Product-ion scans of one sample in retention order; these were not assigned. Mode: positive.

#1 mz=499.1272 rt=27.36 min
masses <- c(481.5013, 480.4720, 443.4477, 482.5222, 315.3445, 367.3089, 425.3467, 414.2545, 441.4342, 439.3304, 455.4159, 453.4507, 415.3030, 269.1718, 417.3041, 457.3542, 369.3266, 429.3375)
heights <- c(100, 48, 27, 22, 15, 14, 13, 13, 13, 13, 11, 10, 9, 9, 9, 8, 8, 8)

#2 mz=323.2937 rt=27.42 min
masses <- c(323.2923, 113.0596, 123.1168, 109.1010, 137.1326, 151.1483, 95.0853, 137.0961, 277.2884, 305.2827, 155.1067, 123.0807, 165.1637, 127.0753, 141.0909, 179.1430, 97.1008, 165.1275)
heights <- c(100, 78, 60, 57, 52, 36, 36, 30, 29, 28, 25, 25, 23, 23, 22, 21, 21, 17)

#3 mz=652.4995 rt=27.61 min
masses <- c(227.1671, 171.0668, 635.4705, 634.5958, 594.5767, 184.0392, 347.3278, 591.3998, 593.3884, 592.5778, 359.4031, 568.3616, 617.6244, 567.3046, 535.3330)
heights <- c(100, 51, 25, 10, 9, 4, 3, 3, 3, 3, 3, 2, 2, 2, 2)

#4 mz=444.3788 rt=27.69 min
masses <- c(426.4877, 300.3593, 427.3624, 388.2351, 386.4213, 296.2975, 384.2968, 429.2047, 356.2891, 387.2325, 282.3282, 359.3490, 301.1396, 109.0431, 428.3641, 416.3947, 423.3902, 409.4483)
heights <- c(100, 63, 19, 13, 12, 10, 8, 8, 5, 4, 4, 4, 3, 3, 3, 3, 3, 3)

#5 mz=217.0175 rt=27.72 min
masses <- c(157.0252, 154.9914, 199.0737, 173.0972, 175.0521, 176.0406, 189.0571, 161.0971, 128.9775, 181.1309, 199.9602, 114.9656, 159.2067, 114.0442, 143.0383, 174.1535, 156.1342, 110.9540)
heights <- c(100, 61, 55, 45, 24, 21, 15, 7, 7, 6, 6, 5, 5, 5, 4, 3, 3, 3)

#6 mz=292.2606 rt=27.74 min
masses <- c(274.2480, 275.2452, 129.0678, 207.0396, 264.2394, 234.0531, 137.0872, 131.0596, 97.0352, 250.2107, 245.2630, 151.1774, 232.2157, 125.0972, 256.3235, 164.0892, 263.2812, 233.1308)
heights <- c(100, 51, 35, 27, 24, 23, 20, 15, 14, 13, 12, 12, 10, 10, 10, 10, 9, 9)

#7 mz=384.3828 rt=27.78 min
masses <- c(384.3863, 366.3651, 367.3905, 340.3513, 103.0199, 337.2717, 324.2540, 325.2959, 175.1052, 329.1918, 287.0334, 349.3492, 348.2747, 322.3058, 298.2758, 239.2654, 302.2772, 123.1118)
heights <- c(100, 81, 49, 40, 10, 10, 10, 9, 8, 8, 8, 6, 5, 5, 5, 5, 4, 4)

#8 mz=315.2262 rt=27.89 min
masses <- c(315.2270, 296.3314, 297.3346, 117.0698, 274.9700, 128.9533, 284.2961, 273.9753, 187.1108)
heights <- c(100, 11, 5, 3, 1, 1, 1, 1, 1)

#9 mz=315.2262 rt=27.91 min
masses <- c(297.3036, 296.3651, 117.0069, 298.2328, 269.2553, 255.1729, 273.1530, 241.1990, 227.1205, 272.0877, 189.1964, 187.1877, 109.1189, 213.1758, 270.9107, 212.1335, 191.1841, 195.1916)
heights <- c(100, 91, 20, 15, 8, 7, 6, 6, 5, 5, 4, 4, 4, 3, 3, 3, 3, 3)

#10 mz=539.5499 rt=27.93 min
masses <- c(270.2792, 344.1169, 128.9534, 345.1182, 501.3577, 126.1334, 426.0791, 154.9568, 207.0983, 93.9221)
heights <- c(100, 64, 25, 8, 8, 6, 6, 5, 5, 5)

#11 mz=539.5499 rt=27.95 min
masses <- c(270.2190, 521.4601, 522.2701, 344.2236, 481.3393, 480.2466, 455.1906, 479.2436, 451.4609, 506.1938, 345.1394, 504.5751, 457.0859)
heights <- c(100, 16, 15, 4, 4, 4, 4, 4, 2, 2, 2, 2, 2)

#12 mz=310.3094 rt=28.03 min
masses <- c(293.2259, 275.2769, 251.1488, 109.0674, 123.0451, 294.1774, 191.1373, 151.1483, 237.2473, 135.0844, 247.3069, 265.2636, 253.2342, 167.0608, 121.0815, 269.0642, 227.1299, 95.0658)
heights <- c(100, 31, 20, 14, 12, 12, 11, 11, 10, 10, 9, 9, 9, 8, 8, 8, 8, 8)

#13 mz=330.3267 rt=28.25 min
masses <- c(313.2986, 312.3095, 270.2418, 229.2152, 254.0816, 244.9033, 271.2078)
heights <- c(100, 51, 14, 3, 3, 2, 2)

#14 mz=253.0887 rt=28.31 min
masses <- c(235.1263, 194.9839, 211.0083, 193.0256, 59.0774, 217.2386, 207.1897, 169.0383, 196.2151, 137.0360, 236.2593, 138.1661, 197.1219, 151.1860, 177.1142, 225.1714, 209.2645, 174.9970)
heights <- c(100, 84, 54, 42, 37, 17, 10, 10, 9, 8, 7, 6, 6, 6, 5, 5, 4, 4)

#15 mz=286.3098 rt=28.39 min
masses <- c(268.3215, 269.2340, 244.2316, 226.2010, 105.0591, 229.0620, 177.1284, 258.3148)
heights <- c(100, 22, 6, 5, 5, 3, 3, 2)

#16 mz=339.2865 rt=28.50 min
masses <- c(321.3843, 322.3933, 83.1179, 283.2840, 247.3019, 320.6703, 95.0833, 137.0087, 123.1167, 251.2843, 149.1621, 265.2919, 97.1317, 109.1066, 279.1776, 255.3128, 240.2133, 125.1147)
heights <- c(100, 11, 8, 8, 7, 7, 7, 7, 7, 6, 6, 6, 6, 6, 5, 5, 4, 4)

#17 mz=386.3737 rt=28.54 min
masses <- c(368.3861, 369.3453, 367.7505, 328.2330, 326.3515, 370.2217, 377.8498, 195.0717, 344.2183, 340.3052, 301.1935, 327.1577, 330.3195, 329.1247, 288.2886, 282.2161)
heights <- c(100, 33, 6, 5, 4, 3, 3, 3, 3, 3, 3, 2, 2, 2, 2, 2)

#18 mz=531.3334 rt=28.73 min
masses <- c(475.3247, 513.2497, 473.5006, 471.3922, 457.2675, 514.1978, 446.2567, 472.4749, 432.7636, 503.4239, 487.2962, 239.0046, 495.5588, 446.9241, 485.4893, 431.4001, 459.2721, 455.5177)
heights <- c(100, 62, 15, 11, 9, 8, 8, 6, 5, 5, 5, 4, 3, 3, 3, 3, 3, 3)

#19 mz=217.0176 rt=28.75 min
masses <- c(157.1139, 173.0999, 155.0869, 199.1177, 175.9576, 199.9889, 175.2148, 158.0201, 198.1877, 110.9989, 147.1215, 159.0884, 171.2037, 174.0402, 189.1514, 129.1031, 207.2245, 123.0383)
heights <- c(100, 64, 51, 50, 19, 11, 10, 10, 9, 8, 8, 6, 5, 4, 4, 4, 3, 3)

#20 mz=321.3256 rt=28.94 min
masses <- c(303.2348, 239.0016, 304.3090, 261.1681, 265.2624, 237.2427, 279.1837, 95.0830, 123.0265, 121.0367, 135.0665, 286.1815, 263.2319, 177.1626, 247.2192, 163.0472, 223.2052, 233.0661)
heights <- c(100, 22, 12, 12, 9, 9, 7, 7, 7, 6, 6, 6, 6, 5, 5, 5, 5, 5)

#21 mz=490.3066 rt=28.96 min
masses <- c(472.3717, 473.3839, 455.3258, 430.4061, 481.4372, 402.1825, 432.4993, 401.1798, 403.3300, 405.3502, 416.1708, 482.1874, 448.4122, 446.6980, 454.2780, 417.4689, 399.4294, 429.7133)
heights <- c(100, 59, 27, 26, 20, 16, 16, 13, 12, 10, 10, 9, 9, 9, 8, 7, 7, 6)

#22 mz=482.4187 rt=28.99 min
masses <- c(482.4237, 423.3205, 465.4331, 464.4106, 283.1268, 353.2240, 321.3076, 325.3011, 311.2531, 339.2202, 297.1678, 269.1721, 255.1690, 367.3163, 424.4027, 303.2766, 422.2147, 241.0483)
heights <- c(100, 42, 39, 31, 18, 18, 16, 15, 14, 14, 12, 12, 11, 11, 10, 8, 8, 7)

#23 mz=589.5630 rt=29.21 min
masses <- c(306.2757, 571.4931, 573.5435, 572.5727, 529.5858, 531.4561, 489.5535, 311.3184, 505.2433, 305.0577, 530.5970, 533.3320, 449.2643, 554.1901, 527.4827, 487.3390, 557.5021, 363.1819)
heights <- c(100, 29, 15, 11, 10, 7, 6, 6, 6, 3, 3, 3, 3, 3, 2, 2, 2, 2)

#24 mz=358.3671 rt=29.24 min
masses <- c(340.2408, 191.1049, 341.1987, 297.3557, 322.3398, 298.2861, 175.0311, 296.1708, 274.2358, 330.1879, 350.1968, 299.1675, 232.0885, 204.1439, 300.3107, 217.1837, 302.2614, 248.2170)
heights <- c(100, 58, 56, 18, 15, 13, 10, 9, 8, 8, 8, 7, 7, 7, 7, 7, 6, 6)

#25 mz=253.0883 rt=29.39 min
masses <- c(235.1704, 211.0334, 194.9991, 193.0548, 196.2047, 236.1862, 217.1776, 138.0520, 151.1261, 169.1655, 123.0926, 179.2227, 197.2008, 225.1700, 177.1644, 125.0461, 128.9434, 133.0583)
heights <- c(100, 60, 58, 28, 23, 17, 13, 12, 10, 7, 7, 6, 5, 4, 4, 4, 4, 4)

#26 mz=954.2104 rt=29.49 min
masses <- c(580.1792, 598.1932, 340.0821, 579.5679, 834.6044, 937.2963, 935.8216, 869.1608, 552.1371)
heights <- c(100, 30, 13, 6, 4, 4, 4, 3, 2)

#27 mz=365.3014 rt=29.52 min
masses <- c(347.3338, 297.1849, 348.2611, 305.3042, 329.4057, 277.2613, 122.9871, 289.3065, 319.3831, 315.3308, 111.1260, 223.2346, 169.0883, 308.3380, 239.2038, 109.1407, 179.1158, 151.1035)
heights <- c(100, 31, 21, 15, 13, 12, 11, 9, 8, 8, 8, 7, 6, 6, 6, 6, 5, 5)

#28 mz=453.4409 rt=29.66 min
masses <- c(435.3539, 436.3683, 393.2870, 417.3949, 395.2181, 259.0611, 394.3485, 369.0602, 397.4172, 191.1170, 371.2457, 375.4171, 409.3309, 379.1837, 411.4530, 367.8147, 410.1432, 195.1711)
heights <- c(100, 51, 32, 24, 22, 16, 14, 12, 12, 11, 9, 8, 8, 8, 8, 8, 7, 6)

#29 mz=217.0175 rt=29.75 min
masses <- c(157.0762, 199.0496, 172.9981, 155.0198, 175.9721, 115.0478, 175.0611, 189.1185, 111.0756, 193.9655, 159.1354, 129.0147, 109.1216, 129.8245, 200.1829, 119.1080, 121.0296, 114.0840)
heights <- c(100, 74, 50, 45, 18, 14, 12, 12, 11, 8, 8, 8, 5, 5, 4, 3, 3, 3)

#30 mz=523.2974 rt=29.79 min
masses <- c(401.2899, 325.2039, 116.9713, 221.1319, 193.0569, 505.4784, 309.2214, 400.3796, 297.1676, 445.4223, 207.0665, 114.9466, 506.5494, 247.2191, 167.0484, 323.3673, 504.5833, 463.3826)
heights <- c(100, 54, 25, 18, 13, 13, 9, 4, 4, 3, 3, 3, 3, 3, 2, 2, 2, 2)

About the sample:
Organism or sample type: Homo sapiens
Acquired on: LTQ Orbitrap Velos
Run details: material: Calu-3 2B4 cells; treatment: icMERS-CoV infection; time: 0 hours; method: lipidomics, positive mode
Project: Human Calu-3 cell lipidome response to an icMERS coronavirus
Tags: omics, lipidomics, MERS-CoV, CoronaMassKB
